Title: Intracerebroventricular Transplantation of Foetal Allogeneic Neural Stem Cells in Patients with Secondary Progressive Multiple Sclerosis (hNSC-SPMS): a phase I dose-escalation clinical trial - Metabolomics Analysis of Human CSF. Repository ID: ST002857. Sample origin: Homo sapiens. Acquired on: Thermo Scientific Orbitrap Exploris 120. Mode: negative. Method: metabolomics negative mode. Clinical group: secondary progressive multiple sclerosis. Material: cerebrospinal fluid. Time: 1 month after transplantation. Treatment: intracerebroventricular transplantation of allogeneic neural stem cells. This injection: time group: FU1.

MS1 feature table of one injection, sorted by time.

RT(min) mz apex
2.46 523.062 1.2e6
2.46 503.065 7.1e5
2.46 228.966 6.9e5
2.46 302.005 5.4e5
2.46 445.084 5.2e5
2.46 303.003 4.2e5
2.46 483.040 3.9e5
2.46 509.101 3.8e5
2.46 484.041 2.1e5
2.46 524.117 2.0e5
2.46 583.083 1.9e5
2.46 156.945 1.5e5
2.46 797.126 1.3e5
2.46 135.895 1.1e5
2.46 575.087 5.2e5
2.46 417.286 4.6e5
2.46 888.624 3.9e5
2.46 932.131 1.5e5
2.46 819.137 9.2e4
2.46 179.035 8.8e4
2.46 221.801 8.4e4
2.46 505.051 7.0e5
2.46 607.443 6.7e5
2.46 281.173 4.0e5
2.46 433.012 3.1e5
2.46 673.563 2.7e5
2.46 598.081 2.7e5
2.46 633.058 2.7e5
2.46 602.106 1.4e5
2.46 614.358 1.3e5
2.46 944.185 8.3e4
2.47 299.259 6.1e5
2.47 351.203 3.7e5
2.47 597.081 3.1e5
2.47 513.088 1.9e5
2.47 677.550 1.6e5
2.47 635.054 1.4e5
2.47 508.031 1.1e5
2.47 485.271 8.7e4
2.47 956.151 8.1e4
2.47 343.171 5.0e5
2.47 179.056 7.7e4
2.47 114.936 7.2e4
2.48 433.103 1.3e6
2.48 248.080 4.0e5
2.48 342.178 2.0e5
2.48 430.103 2.0e5
2.48 613.560 1.3e5
2.48 527.253 1.2e5
2.48 401.141 1.1e5
2.48 451.112 1.0e5
2.48 284.268 9.8e4
2.48 372.294 9.1e4
2.48 419.151 8.1e4
2.48 135.042 6.9e4
2.48 427.067 6.5e5
2.48 65.015 6.4e5
2.48 316.057 5.7e5
2.48 375.025 4.6e5
2.48 659.027 4.5e5
2.48 317.055 3.9e5
2.48 371.066 3.6e5
2.48 523.117 3.6e5
2.48 785.054 3.2e5
2.48 775.202 2.6e5
2.48 586.058 2.5e5
2.48 216.854 2.0e5
2.48 534.355 1.7e5
2.48 405.304 1.6e5
2.48 509.010 1.1e5
2.48 215.033 1.1e5
2.48 520.393 1.0e5
2.48 780.519 1.0e5
2.48 174.887 9.2e4
2.48 277.051 8.6e4
2.48 443.259 8.3e4
2.48 403.325 7.5e4
2.48 545.264 7.2e4
2.49 357.068 2.5e5
2.49 317.197 2.2e5
2.49 331.213 2.1e5
2.49 301.041 2.0e5
2.49 467.123 1.4e5
2.49 377.290 1.2e5
2.49 255.088 7.1e4
2.49 411.170 6.6e4
2.49 450.093 7.8e5
2.49 303.181 3.7e5
2.49 463.113 3.2e5
2.49 417.322 2.4e5
2.49 391.289 1.1e5
2.49 379.050 1.1e5
2.49 462.116 9.9e4
2.49 147.947 9.8e4
2.49 168.989 9.1e4
2.49 281.249 8.8e4
2.49 313.164 8.7e4
2.49 146.966 8.1e4
2.49 373.100 8.1e4
2.49 403.270 7.1e4
2.49 117.056 6.5e4
2.50 271.228 2.9e5
2.50 579.125 2.8e5
2.50 269.212 1.7e5
2.50 426.188 1.4e5
2.50 127.897 1.3e5
2.50 277.184 1.1e5
2.50 277.033 9.8e4
2.50 353.200 9.3e4
2.50 201.906 9.2e4
2.50 523.097 8.5e4
2.50 224.803 8.3e4
2.50 509.028 7.6e4
2.50 377.021 7.3e4
2.50 651.050 6.8e4
2.50 672.149 1.9e5
2.50 392.317 1.2e5
2.50 377.299 7.9e4
2.50 526.203 7.5e4
2.50 645.130 1.1e6
2.50 417.341 5.5e5
2.50 289.166 3.9e5
2.50 327.094 3.5e5
2.50 563.033 1.2e5
2.50 672.119 9.2e4
2.50 677.449 7.9e4
2.50 489.269 7.4e4
2.50 612.331 6.6e4
2.51 341.174 1.2e6
2.51 357.014 9.4e5
2.51 559.039 7.7e5
2.51 366.222 5.5e5
2.51 510.060 5.1e5
2.51 493.070 4.7e5
2.51 524.062 3.5e5
2.51 669.121 3.3e5
2.51 392.309 3.2e5
2.51 487.034 3.1e5
2.51 307.194 2.2e5
2.51 306.197 2.0e5
2.51 613.076 1.7e5
2.51 617.482 1.4e5
2.51 163.040 1.0e5
2.51 678.552 9.5e4
2.51 171.103 9.3e4
2.51 669.298 9.1e4
2.51 569.329 8.9e4
2.51 732.116 7.2e4
2.51 259.119 3.8e5
2.51 368.266 2.9e5
2.51 277.130 2.7e5
2.51 723.108 2.6e5
2.51 705.097 2.0e5
2.51 385.146 2.0e5
2.51 275.036 1.5e5
2.51 649.052 1.1e5
2.51 537.383 9.5e4
2.51 143.108 7.3e4
2.52 555.481 9.0e5
2.52 263.202 8.6e5
2.52 275.150 3.5e5
2.52 226.007 3.4e5
2.52 573.091 3.1e5
2.52 307.189 2.7e5
2.52 633.459 2.6e5
2.52 593.497 2.1e5
2.52 299.202 2.0e5
2.52 227.004 1.7e5
2.52 699.579 1.4e5
2.52 256.236 1.4e5
2.52 600.110 1.3e5
2.52 393.296 8.9e4
2.52 298.156 8.4e4
2.52 709.056 8.2e4
2.52 156.991 7.4e4
2.52 149.061 7.3e4
2.52 155.874 7.1e4
2.52 114.949 6.5e4
2.52 597.081 5.9e5
2.52 633.058 4.0e5
2.52 525.201 2.2e5
2.52 512.362 2.0e5
2.52 161.914 1.2e5
2.53 588.342 1.8e5
2.53 248.582 1.3e5
2.53 471.264 1.2e5
2.53 618.485 7.8e4
2.53 393.105 7.4e4
2.53 366.222 5.0e5
2.53 536.381 3.0e5
2.53 341.270 2.7e5
2.53 329.288 1.4e5
2.53 601.110 9.8e4
2.53 171.139 9.8e4
2.53 227.202 9.5e4
2.53 121.030 9.2e4
2.53 227.015 8.3e4
2.54 347.244 8.2e5
2.54 261.134 3.9e5
2.54 595.102 2.3e5
